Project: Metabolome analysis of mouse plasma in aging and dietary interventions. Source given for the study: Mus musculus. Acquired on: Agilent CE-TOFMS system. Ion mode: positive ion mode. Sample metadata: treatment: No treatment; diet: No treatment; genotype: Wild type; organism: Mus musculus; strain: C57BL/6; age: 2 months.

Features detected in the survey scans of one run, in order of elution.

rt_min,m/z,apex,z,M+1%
12.60,66.804,3.7e3,-,-
12.63,425.213,6.7e3,-,-
12.64,87.082,2.4e3,-,-
12.64,67.574,2.2e3,-,-
12.65,66.024,9.1e3,-,-
12.65,369.296,4.2e3,-,-
12.65,66.728,4.0e3,-,-
12.66,64.019,3.1e3,-,-
12.67,66.277,7.1e3,-,-
12.67,162.996,3.9e3,-,-
12.67,67.238,2.9e3,-,-
12.68,146.119,2.6e3,-,-
12.68,122.059,2.3e3,-,-
12.70,68.076,2.8e3,-,-
12.73,66.254,7.7e3,-,-
12.74,197.229,2.2e3,-,-
12.75,66.615,4.5e3,-,-
12.75,66.935,3.4e3,-,-
12.78,153.035,6.4e3,-,-
12.78,66.898,3.7e3,-,-
12.78,64.961,2.3e3,-,-
12.79,153.031,7.2e3,-,-
12.79,66.352,6.3e3,-,-
12.79,162.991,4.6e3,-,-
12.79,84.959,2.5e3,-,-
12.81,67.323,2.7e3,-,-
12.83,97.171,8.2e3,-,-
12.83,87.042,4.3e3,-,-
12.83,297.246,2.7e3,-,-
12.83,68.072,2.6e3,-,-
12.84,66.587,4.7e3,-,-
12.84,66.710,4.3e3,-,-
12.85,457.347,2.5e3,-,-
12.89,118.062,3.1e3,-,-
12.89,267.235,2.3e3,-,-
12.90,68.017,4.5e3,-,-
12.90,97.170,3.7e3,-,-
12.91,116.996,5.0e3,-,-
12.93,66.024,8.9e3,-,-
12.93,66.691,4.4e3,-,-
